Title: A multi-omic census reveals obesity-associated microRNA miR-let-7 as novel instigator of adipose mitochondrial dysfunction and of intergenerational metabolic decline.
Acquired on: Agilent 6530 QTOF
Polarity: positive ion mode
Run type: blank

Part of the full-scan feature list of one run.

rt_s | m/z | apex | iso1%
52 | 156.042 | 5.4e3 | -
53 | 64.016 | 5.4e4 | -
53 | 90.977 | 3.7e4 | -
53 | 158.964 | 2.8e4 | -
54 | 128.068 | 2.1e5 | 4
54 | 122.076 | 1.0e4 | -
54 | 241.133 | 6.8e3 | -
54 | 181.025 | 5.6e3 | -
54 | 177.135 | 3.6e3 | -
54 | 70.066 | 1.8e4 | 6
54 | 164.930 | 6.4e3 | -
54 | 219.150 | 4.8e3 | -
54 | 232.917 | 3.9e3 | -
54 | 106.087 | 2.4e6 | 5
54 | 88.076 | 6.1e4 | 6
54 | 142.948 | 1.3e4 | -
54 | 44.050 | 3.6e3 | -
55 | 104.107 | 9.5e4 | 6
55 | 262.907 | 7.6e3 | -
55 | 346.004 | 6.7e3 | -
55 | 248.027 | 5.9e3 | -
55 | 130.085 | 5.8e3 | -
55 | 149.096 | 3.7e3 | -
55 | 148.096 | 2.1e4 | -
56 | 120.066 | 4.3e4 | -
56 | 186.053 | 1.3e4 | -
56 | 348.857 | 5.5e3 | -
56 | 416.872 | 4.7e3 | -
56 | 74.061 | 4.0e3 | -
56 | 98.984 | 8.8e4 | -
56 | 291.907 | 8.6e3 | -
56 | 162.112 | 4.5e3 | 16
56 | 250.880 | 4.5e3 | -
57 | 157.097 | 9.4e3 | -
57 | 118.086 | 2.8e4 | 6
57 | 335.162 | 1.9e4 | 15
57 | 131.082 | 1.7e4 | -
57 | 136.096 | 1.2e4 | 10
57 | 193.930 | 9.8e3 | 10
57 | 334.166 | 5.4e3 | -
58 | 281.171 | 5.9e3 | 16
58 | 164.092 | 2.3e5 | 7
58 | 134.081 | 9.8e3 | 9
58 | 116.071 | 5.4e3 | -
58 | 277.156 | 4.8e3 | 14
59 | 162.076 | 1.2e4 | -
60 | 150.111 | 8.1e3 | 11
60 | 192.086 | 5.3e3 | -
62 | 187.036 | 1.2e4 | -
62 | 249.145 | 9.4e3 | 12
62 | 133.074 | 5.4e3 | -
62 | 265.140 | 2.6e4 | 12
62 | 180.123 | 1.6e4 | 11
65 | 148.097 | 1.1e4 | 12
66 | 120.066 | 5.8e3 | -
68 | 158.961 | 6.3e3 | -
68 | 106.169 | 3.7e3 | -
69 | 158.003 | 2.2e4 | -
71 | 319.159 | 1.0e4 | 14
72 | 132.066 | 3.7e3 | -
72 | 171.074 | 4.1e4 | -
72 | 149.092 | 3.0e4 | -
74 | 218.034 | 4.0e3 | -
74 | 148.061 | 3.8e3 | -
74 | 134.081 | 1.7e5 | 6
74 | 156.063 | 8.4e4 | 6
74 | 116.071 | 1.7e4 | 8
74 | 289.137 | 7.6e3 | 15
74 | 234.006 | 6.7e3 | -
75 | 107.032 | 4.6e3 | -
76 | 86.097 | 4.6e3 | 11
77 | 130.008 | 5.7e3 | -
78 | 192.159 | 2.1e4 | 10
79 | 116.107 | 3.8e3 | -
79 | 275.159 | 5.5e3 | -
79 | 294.017 | 1.2e4 | 6
80 | 123.080 | 2.9e4 | 14
80 | 308.032 | 8.4e4 | 7
80 | 231.063 | 3.4e4 | 7
80 | 330.014 | 1.8e4 | -
80 | 102.128 | 1.6e4 | 8
80 | 413.110 | 1.3e4 | 13
80 | 253.044 | 7.2e3 | -
80 | 284.982 | 4.0e3 | -
80 | 245.044 | 3.9e3 | -
80 | 489.067 | 6.9e3 | -
81 | 160.060 | 4.3e4 | 8
81 | 177.087 | 5.8e3 | -
81 | 341.096 | 3.9e4 | 14
81 | 182.042 | 3.5e4 | -
81 | 198.016 | 7.3e3 | -
82 | 183.042 | 3.6e3 | -
82 | 343.110 | 7.7e3 | 19
83 | 162.076 | 3.9e4 | 8
83 | 116.071 | 3.1e4 | 6
83 | 345.126 | 1.4e4 | 18
83 | 184.058 | 4.7e4 | 8
83 | 144.065 | 1.5e4 | -
83 | 104.071 | 1.4e4 | 9
84 | 224.149 | 2.5e4 | 12
